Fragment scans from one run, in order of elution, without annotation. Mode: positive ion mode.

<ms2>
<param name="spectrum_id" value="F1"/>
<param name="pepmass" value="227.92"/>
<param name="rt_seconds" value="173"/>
<mz_array>56.83 70.73 71.72 72.73 73.72 82.62 84.58 84.62 85.57 86.62 89.03 99.50 110.39 112.38 127.28 130.25 131.25 138.18 139.16 141.16 142.05 143.11 147.17 154.06 155.09 156.08 156.09 182.98 183.02 183.92 184.02 209.91 210.93 211.93 212.88 227.92</mz_array>
<intensity_array>13 100 12 21 10 12 12 84 12 51 7 14 14 16 50 9 9 8 6 6 6 6 15 9 9 21 7 5 10 6 12 7 75 8 7 19</intensity_array>
</ms2>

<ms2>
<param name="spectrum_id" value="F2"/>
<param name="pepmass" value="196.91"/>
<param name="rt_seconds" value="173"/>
<mz_array>50.85 56.80 56.83 61.73 70.73 72.73 73.62 79.57 82.62 83.61 84.58 84.62 85.11 86.62 99.50 112.35 117.24 135.16 138.18 139.06 147.12 151.15 155.09 156.96 158.96 166.90 167.89 169.01</mz_array>
<intensity_array>11 12 23 11 100 39 16 13 28 11 19 50 4 11 12 11 11 5 7 25 8 5 12 26 7 11 10 11</intensity_array>
</ms2>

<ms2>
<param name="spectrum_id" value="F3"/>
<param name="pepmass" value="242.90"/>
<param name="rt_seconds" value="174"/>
<mz_array>56.83 69.74 70.73 83.61 84.58 84.62 86.62 101.46 130.25</mz_array>
<intensity_array>6 14 100 20 34 27 68 6 7</intensity_array>
</ms2>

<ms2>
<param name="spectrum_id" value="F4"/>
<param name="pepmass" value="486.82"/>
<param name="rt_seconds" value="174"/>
<mz_array>69.74 70.73 83.61 84.58 84.62 86.62 87.61 101.46 101.50 129.28 130.25 131.28 147.17 180.98 213.93 224.88 225.91 241.89 242.90 243.91 244.91 354.32 355.31 372.46 486.82</mz_array>
<intensity_array>4 44 4 24 17 68 9 7 4 10 5 28 8 3 5 7 10 25 3 100 15 4 7 6 13</intensity_array>
</ms2>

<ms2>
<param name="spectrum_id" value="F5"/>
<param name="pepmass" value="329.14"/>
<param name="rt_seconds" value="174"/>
<mz_array>70.73 71.72 72.73 84.62 98.48 129.28 133.21 155.09 169.07 196.95 212.87 229.86 230.87</mz_array>
<intensity_array>100 8 19 4 4 3 12 4 5 3 7 82 4</intensity_array>
</ms2>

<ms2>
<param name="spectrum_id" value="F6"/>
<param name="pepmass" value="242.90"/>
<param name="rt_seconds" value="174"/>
<mz_array>56.83 69.74 70.73 71.72 83.61 84.58 84.62 86.62 87.61 101.46 130.25</mz_array>
<intensity_array>5 15 100 5 17 36 26 72 4 3 7</intensity_array>
</ms2>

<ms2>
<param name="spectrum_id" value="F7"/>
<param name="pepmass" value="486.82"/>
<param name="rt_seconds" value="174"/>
<mz_array>69.74 70.73 83.61 84.58 84.62 86.62 87.61 101.46 129.28 130.25 131.28 147.17 224.88 225.91 241.89 243.91 244.91 355.31 486.82</mz_array>
<intensity_array>6 43 5 17 13 59 7 6 5 5 20 9 5 8 13 100 11 3 13</intensity_array>
</ms2>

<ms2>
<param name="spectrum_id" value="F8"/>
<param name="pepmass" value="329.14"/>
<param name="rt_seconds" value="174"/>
<mz_array>55.85 58.83 70.73 71.72 72.72 73.72 84.58 84.62 98.48 125.27 129.28 133.21 148.11 155.13 169.07 170.06 180.96 196.95 212.86 229.86 262.38</mz_array>
<intensity_array>5 3 100 6 37 4 9 9 4 3 3 10 5 3 13 3 3 3 25 92 3</intensity_array>
</ms2>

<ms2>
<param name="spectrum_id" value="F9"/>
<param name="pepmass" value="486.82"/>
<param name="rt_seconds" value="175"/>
<mz_array>69.74 70.73 84.58 84.62 86.62 87.61 129.28 131.28 147.17 213.93 224.88 225.91 241.89 242.90 243.91 244.91 355.31 486.82</mz_array>
<intensity_array>4 21 6 7 64 3 4 11 8 4 4 7 14 4 100 16 4 13</intensity_array>
</ms2>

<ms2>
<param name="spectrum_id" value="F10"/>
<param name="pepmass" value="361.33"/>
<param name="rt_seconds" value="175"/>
<mz_array>56.83 70.69 71.69 72.73 74.65 84.58 84.62 86.62 88.55 96.48 97.47 124.25 129.28 130.22 133.21 134.20 140.17 148.11 156.08 169.97 170.01 171.01 181.92 182.99 183.98 204.88 208.84 209.83 211.92 213.81 215.87 228.87 230.81 243.83 283.91 325.16</mz_array>
<intensity_array>10 30 11 35 10 47 10 97 15 9 9 12 37 11 100 9 14 15 10 9 9 10 10 12 11 14 9 10 13 15 33 30 31 10 9 9</intensity_array>
</ms2>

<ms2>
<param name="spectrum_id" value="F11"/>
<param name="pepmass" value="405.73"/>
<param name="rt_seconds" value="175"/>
<mz_array>56.83 60.79 70.73 81.60 84.58 84.62 86.62 88.58 97.46 98.48 99.47 102.44 116.34 118.34 143.16 145.13 147.13 161.07 171.00 171.04 184.99 188.93 188.97 195.37 216.85 216.89 217.89 218.89 233.86 234.88 253.36 256.85 259.81 272.83 272.88 291.82</mz_array>
<intensity_array>10 4 98 4 8 5 17 4 5 11 4 5 29 4 9 3 3 12 4 5 3 8 5 5 6 100 15 4 3 4 4 4 4 3 4 4</intensity_array>
</ms2>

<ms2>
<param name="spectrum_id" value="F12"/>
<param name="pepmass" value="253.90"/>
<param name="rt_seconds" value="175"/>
<mz_array>70.73 84.62 98.48 112.39 122.32 125.28 166.08 167.06 193.96 194.94 195.94 236.88 253.90</mz_array>
<intensity_array>28 3 11 4 5 9 6 17 50 100 14 3 51</intensity_array>
</ms2>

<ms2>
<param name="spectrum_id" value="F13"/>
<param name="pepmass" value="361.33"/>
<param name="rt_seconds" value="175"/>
<mz_array>55.84 69.74 70.69 70.73 72.73 83.61 84.58 86.62 88.54 118.34 124.28 129.24 129.28 133.21 135.20 136.19 148.11 152.08 153.05 181.92 182.98 186.96 188.90 199.88 204.88 210.89 213.81 215.88 225.83 226.83 227.89 228.87 228.89 230.81 243.84 247.83</mz_array>
<intensity_array>19 18 22 17 68 9 60 53 42 21 9 23 20 100 11 14 19 10 9 9 12 21 14 10 13 9 11 9 14 12 18 12 10 10 29 10</intensity_array>
</ms2>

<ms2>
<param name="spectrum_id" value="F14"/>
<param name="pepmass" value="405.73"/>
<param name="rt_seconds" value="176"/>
<mz_array>55.85 57.83 70.73 71.72 74.69 84.58 86.62 98.48 113.37 116.34 128.26 129.28 143.16 145.13 161.07 162.06 171.04 184.95 198.92 212.86 214.92 215.87 216.89 217.89 257.89 272.88 306.01 318.08</mz_array>
<intensity_array>4 4 52 4 9 12 8 5 4 13 4 3 5 4 12 4 8 4 4 5 3 7 100 6 6 4 3 3</intensity_array>
</ms2>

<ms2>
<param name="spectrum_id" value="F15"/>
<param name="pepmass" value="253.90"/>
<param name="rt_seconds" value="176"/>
<mz_array>70.73 98.48 125.27 166.08 167.06 193.96 194.94 195.94 211.92 219.87 236.88 253.90</mz_array>
<intensity_array>37 7 9 6 14 57 100 10 5 7 4 56</intensity_array>
</ms2>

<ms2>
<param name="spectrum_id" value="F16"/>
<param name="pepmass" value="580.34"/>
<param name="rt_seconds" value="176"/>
<mz_array>55.84 70.73 72.73 73.72 74.69 84.58 88.54 101.46 102.44 126.25 128.25 129.24 133.21 134.20 142.17 145.16 153.09 171.00 186.96 188.94 216.85 217.85 226.82 228.87 229.87 243.83 244.84 261.85 287.95 316.04 317.05 344.19 346.18 361.33 446.16 562.98</mz_array>
<intensity_array>6 3 100 5 35 18 4 9 11 7 3 13 12 4 6 4 5 11 13 16 55 6 17 26 4 36 4 17 7 25 5 8 5 7 8 4</intensity_array>
</ms2>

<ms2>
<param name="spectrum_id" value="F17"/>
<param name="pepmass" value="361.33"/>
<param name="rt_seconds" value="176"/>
<mz_array>70.69 72.73 74.65 74.69 83.61 84.58 86.62 87.57 88.54 98.44 100.44 101.46 113.40 118.34 133.21 138.20 140.17 142.17 146.09 148.11 152.08 158.09 166.03 169.97 181.92 186.97 188.90 201.89 209.82 210.89 226.82 227.89 228.87 230.82 243.83 247.83</mz_array>
<intensity_array>27 34 7 14 9 44 65 7 21 7 7 11 9 11 100 9 6 6 8 21 7 6 6 7 9 6 10 7 7 6 7 10 20 9 12 12</intensity_array>
</ms2>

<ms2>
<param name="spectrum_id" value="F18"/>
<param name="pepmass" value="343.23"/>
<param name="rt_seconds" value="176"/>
<mz_array>55.85 70.73 72.72 81.61 84.58 84.62 86.62 101.50 129.28 147.13 148.13 154.60 169.07 183.02 185.03 188.97 196.95 243.87 244.88 245.89</mz_array>
<intensity_array>7 100 21 3 5 7 13 3 7 13 3 4 24 13 4 3 5 30 3 3</intensity_array>
</ms2>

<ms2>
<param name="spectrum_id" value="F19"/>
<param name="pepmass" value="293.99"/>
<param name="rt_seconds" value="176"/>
<mz_array>56.83 69.74 80.63 84.59 84.62 85.62 86.62 97.45 103.43 109.38 112.35 119.30 120.32 129.28 130.27 135.16 140.17 147.17 152.08 165.06 180.99 185.85 200.87 227.41 229.89 253.79 255.84 277.92</mz_array>
<intensity_array>6 4 4 5 100 9 4 4 7 4 6 3 4 11 4 8 4 10 10 4 3 4 3 4 3 4 3 4</intensity_array>
</ms2>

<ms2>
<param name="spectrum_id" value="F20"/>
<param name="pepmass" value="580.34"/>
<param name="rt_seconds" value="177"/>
<mz_array>55.84 56.83 72.73 73.72 74.69 84.58 85.57 87.57 101.46 102.44 126.25 128.25 129.24 133.21 145.16 171.00 172.97 186.96 188.93 200.93 216.85 217.85 226.82 228.87 229.87 243.84 244.82 244.84 261.85 269.91 287.95 316.04 317.05 361.33 446.17 580.33</mz_array>
<intensity_array>5 5 100 6 31 24 4 6 5 9 5 4 16 20 7 14 4 10 13 7 64 6 15 25 6 41 4 7 15 4 5 29 5 5 8 4</intensity_array>
</ms2>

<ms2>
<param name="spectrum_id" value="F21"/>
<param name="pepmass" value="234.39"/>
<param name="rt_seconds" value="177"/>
<mz_array>51.85 56.83 59.75 68.66 70.73 79.61 82.61 82.62 83.60 84.62 86.62 89.53 94.52 96.52 99.37 110.39 111.08 146.13 151.00 154.09 154.95 155.13 156.09 173.92 173.94</mz_array>
<intensity_array>13 34 13 17 100 13 18 15 11 67 10 24 14 12 14 24 4 7 9 16 7 14 11 8 9</intensity_array>
</ms2>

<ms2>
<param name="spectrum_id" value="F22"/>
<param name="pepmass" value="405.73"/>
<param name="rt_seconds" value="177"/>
<mz_array>57.81 60.79 70.73 71.72 72.72 74.69 84.58 84.62 86.62 87.61 98.48 115.37 116.34 120.31 129.24 143.16 145.10 148.11 161.07 162.06 171.04 174.90 188.94 190.93 196.89 198.89 198.92 216.89 217.89 225.87 240.82 242.90 277.92 292.44</mz_array>
<intensity_array>4 11 62 7 4 14 6 5 14 9 12 4 22 5 6 3 3 8 14 3 11 3 6 4 4 7 4 100 9 3 3 4 3 5</intensity_array>
</ms2>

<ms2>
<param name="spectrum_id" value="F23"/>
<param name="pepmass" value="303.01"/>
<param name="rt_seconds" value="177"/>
<mz_array>45.90 54.83 69.74 70.69 70.73 72.73 74.65 84.58 84.62 86.62 87.57 88.54 102.44 133.21 141.16 141.19 142.14 143.20 144.20 153.01 155.09 156.10 170.92 173.04 175.02 182.98 183.98 186.96 196.95 200.93 202.90 210.91 239.92</mz_array>
<intensity_array>3 8 12 7 30 20 6 14 6 100 9 15 8 24 4 15 3 41 9 13 3 10 15 4 6 13 6 4 4 70 18 3 4</intensity_array>
</ms2>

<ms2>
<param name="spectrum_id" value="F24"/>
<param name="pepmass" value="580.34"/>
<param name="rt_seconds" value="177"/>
<mz_array>55.84 56.83 72.73 73.72 74.69 84.58 88.54 101.46 102.44 110.38 126.25 129.24 133.21 134.20 145.16 171.00 180.94 186.96 188.93 200.93 214.88 216.85 217.85 225.84 226.82 228.87 229.87 243.84 261.85 287.95 316.04 344.19 361.33 417.85 446.16 561.97</mz_array>
<intensity_array>6 3 100 5 36 23 7 4 8 3 4 11 18 3 6 10 3 8 14 7 5 60 3 5 8 24 4 23 16 6 22 5 4 4 10 3</intensity_array>
</ms2>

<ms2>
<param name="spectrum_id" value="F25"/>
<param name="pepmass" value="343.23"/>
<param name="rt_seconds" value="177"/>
<mz_array>70.73 71.72 72.73 84.58 84.62 86.62 129.28 130.22 147.13 169.07 183.02 196.95 243.87 244.87 246.87</mz_array>
<intensity_array>100 4 14 10 9 4 6 7 16 41 10 4 34 7 4</intensity_array>
</ms2>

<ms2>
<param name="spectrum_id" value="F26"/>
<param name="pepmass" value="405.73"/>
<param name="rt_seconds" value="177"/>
<mz_array>69.70 69.74 70.73 72.72 73.69 74.69 84.58 86.62 87.61 96.52 99.46 100.48 102.44 112.36 116.34 143.16 143.20 145.15 147.13 148.11 161.07 171.03 185.95 188.93 198.92 200.93 216.89 217.89 227.85 230.85 240.77 246.85 254.86 255.84 256.76 290.00</mz_array>
<intensity_array>5 5 55 16 6 7 21 11 6 8 8 5 7 6 11 6 5 5 5 7 40 5 5 18 11 6 100 9 5 5 5 8 5 6 7 5</intensity_array>
</ms2>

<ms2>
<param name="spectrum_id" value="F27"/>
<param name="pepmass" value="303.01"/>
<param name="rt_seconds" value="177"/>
<mz_array>69.74 70.73 72.73 74.65 74.66 84.58 84.62 86.62 88.54 109.32 110.39 118.34 129.28 130.22 133.21 142.17 143.20 147.02 147.13 147.17 151.09 153.01 156.10 159.06 169.06 170.92 170.96 183.96 186.93 200.93 201.93 202.91 221.88 223.93 228.87 243.87</mz_array>
<intensity_array>7 11 14 7 6 9 9 100 6 6 7 9 9 7 16 8 52 4 5 6 4 6 13 7 4 28 5 9 4 90 5 14 4 4 7 4</intensity_array>
</ms2>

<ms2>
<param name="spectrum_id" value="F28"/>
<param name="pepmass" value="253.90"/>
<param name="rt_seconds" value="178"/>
<mz_array>70.73 80.62 86.62 98.48 99.48 122.32 125.28 166.08 167.06 193.96 194.94 195.94 236.88 253.90</mz_array>
<intensity_array>61 4 4 26 4 4 19 8 22 53 100 10 4 45</intensity_array>
</ms2>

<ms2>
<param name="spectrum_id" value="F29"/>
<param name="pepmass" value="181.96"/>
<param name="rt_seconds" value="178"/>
<mz_array>58.83 65.74 77.64 91.53 92.53 95.49 98.39 103.43 105.41 110.39 119.30 120.29 123.26 135.20 136.20 137.20 147.10 153.16 165.01 166.00 181.94</mz_array>
<intensity_array>9 41 20 100 12 27 13 21 15 25 74 17 30 9 82 17 17 4 7 4 7</intensity_array>
</ms2>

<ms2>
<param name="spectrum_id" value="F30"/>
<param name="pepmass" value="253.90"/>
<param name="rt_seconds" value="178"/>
<mz_array>70.73 84.58 84.62 97.50 98.48 125.28 166.08 167.06 193.96 194.94 195.94 211.92 219.87 236.88 253.91</mz_array>
<intensity_array>27 4 3 4 16 14 5 18 58 100 10 4 5 5 47</intensity_array>
</ms2>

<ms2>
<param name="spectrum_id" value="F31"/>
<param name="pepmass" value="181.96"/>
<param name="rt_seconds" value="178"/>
<mz_array>56.83 57.72 65.74 66.74 69.74 70.73 77.64 81.60 86.62 91.53 96.41 97.37 119.30 123.27 136.20 137.20 142.05 152.97 165.01 181.96</mz_array>
<intensity_array>16 9 8 9 7 6 19 9 8 91 7 7 44 6 100 14 5 4 11 8</intensity_array>
</ms2>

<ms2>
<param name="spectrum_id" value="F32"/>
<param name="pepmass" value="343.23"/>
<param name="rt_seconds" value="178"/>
<mz_array>70.73 71.72 72.72 84.58 84.62 86.62 130.22 147.13 148.11 169.07 183.02 188.97 196.95 197.95 210.92 226.86 243.87 246.87</mz_array>
<intensity_array>100 4 8 9 3 13 6 18 7 27 5 9 13 3 4 5 28 3</intensity_array>
</ms2>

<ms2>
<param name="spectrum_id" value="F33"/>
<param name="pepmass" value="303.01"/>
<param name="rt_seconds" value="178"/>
<mz_array>56.83 69.74 70.69 70.73 72.73 84.58 84.62 86.62 87.61 88.54 101.50 112.39 130.22 133.21 141.20 143.20 144.19 152.06 153.01 155.12 156.11 159.06 166.03 171.04 174.04 175.90 186.93 188.85 193.85 196.95 200.93 201.93 202.91 209.83 239.88 249.31</mz_array>
<intensity_array>6 12 7 33 9 7 7 100 8 8 5 6 7 17 5 31 4 5 12 5 7 12 5 12 4 4 3 8 3 4 69 12 18 5 5 5</intensity_array>
</ms2>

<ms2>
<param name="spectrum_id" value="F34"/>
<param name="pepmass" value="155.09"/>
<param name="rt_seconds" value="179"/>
<mz_array>58.79 70.73 80.62 82.62 85.57 98.48 99.50 108.42 127.28 153.08 155.09</mz_array>
<intensity_array>2 63 2 23 7 4 9 5 33 3 100</intensity_array>
</ms2>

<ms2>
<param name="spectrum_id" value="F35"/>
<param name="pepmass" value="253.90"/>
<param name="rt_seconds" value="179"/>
<mz_array>70.73 84.62 95.53 97.50 98.48 112.39 122.32 125.28 153.08 166.08 167.06 184.97 193.96 194.94 195.94 219.87 236.88 253.90</mz_array>
<intensity_array>54 3 5 3 19 5 4 19 4 4 17 3 45 100 15 6 9 40</intensity_array>
</ms2>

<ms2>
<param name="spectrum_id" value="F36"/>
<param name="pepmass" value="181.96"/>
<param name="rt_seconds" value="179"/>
<mz_array>65.75 68.66 77.64 86.51 91.53 94.50 98.39 103.43 105.41 110.39 117.32 119.30 120.30 123.26 129.28 136.20 147.10</mz_array>
<intensity_array>23 9 8 6 100 5 9 5 11 13 6 72 9 19 7 40 5</intensity_array>
</ms2>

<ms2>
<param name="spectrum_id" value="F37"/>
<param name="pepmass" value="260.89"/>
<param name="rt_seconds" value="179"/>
<mz_array>67.74 68.73 72.72 84.58 84.62 85.61 86.62 87.61 96.48 99.46 102.44 103.43 117.32 124.25 128.29 130.22 147.13 148.11 148.12 158.05 169.03 170.05 174.89 188.85 238.86 242.86 260.90</mz_array>
<intensity_array>6 6 5 14 7 5 100 6 5 4 4 6 4 4 7 9 6 17 3 4 6 4 4 4 5 8 3</intensity_array>
</ms2>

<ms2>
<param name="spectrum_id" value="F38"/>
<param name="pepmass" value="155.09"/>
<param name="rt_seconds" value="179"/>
<mz_array>58.79 70.73 77.58 82.62 83.62 85.57 91.53 93.52 98.48 99.50 108.42 127.28 155.09</mz_array>
<intensity_array>3 79 3 23 3 4 3 3 6 9 3 23 100</intensity_array>
</ms2>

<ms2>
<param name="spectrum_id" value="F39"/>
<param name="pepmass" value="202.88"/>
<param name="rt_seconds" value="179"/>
<mz_array>51.85 55.81 66.74 70.73 82.59 84.58 86.62 89.48 90.52 111.31 115.33 119.32 125.21 130.23 130.25 131.23 133.14 138.12 140.15 144.14 145.11 145.14 155.07 156.07 156.17 157.07 157.08 158.06 158.11 162.94 166.90 172.99 175.02 184.93 185.93 202.88</mz_array>
<intensity_array>11 7 8 6 6 6 14 15 8 9 7 8 7 11 6 7 4 8 7 6 5 8 7 5 8 6 5 6 13 5 5 8 6 100 28 16</intensity_array>
</ms2>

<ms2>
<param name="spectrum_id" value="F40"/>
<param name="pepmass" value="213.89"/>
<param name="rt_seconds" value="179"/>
<mz_array>56.84 60.81 70.73 71.72 72.73 82.62 85.57 87.56 88.55 99.50 101.46 114.32 115.33 125.28 127.28 128.21 140.96 141.14 148.12 153.12 154.07 155.06 155.09 168.07 168.99 169.01 170.01 171.02 174.89 178.92 194.91 195.91 196.91 197.90 209.91 213.86</mz_array>
<intensity_array>7 8 17 7 15 9 16 7 9 24 9 7 15 24 100 7 5 5 8 5 5 6 31 5 4 18 24 3 6 5 7 9 17 10 6 4</intensity_array>
</ms2>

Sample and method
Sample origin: Pseudomonas aeruginosa
Instrument: timsTOF Pro
Preparation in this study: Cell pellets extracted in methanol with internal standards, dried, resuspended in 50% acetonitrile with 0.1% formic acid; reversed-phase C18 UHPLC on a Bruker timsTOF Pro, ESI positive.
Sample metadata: strain: isolate MHH16050; time: grown to OD600 about 2; method: reversed-phase C18 LC-MS, ESI positive, timsTOF Pro; extract: methanol; medium: LB medium; material: bacterial cell pellet
Study: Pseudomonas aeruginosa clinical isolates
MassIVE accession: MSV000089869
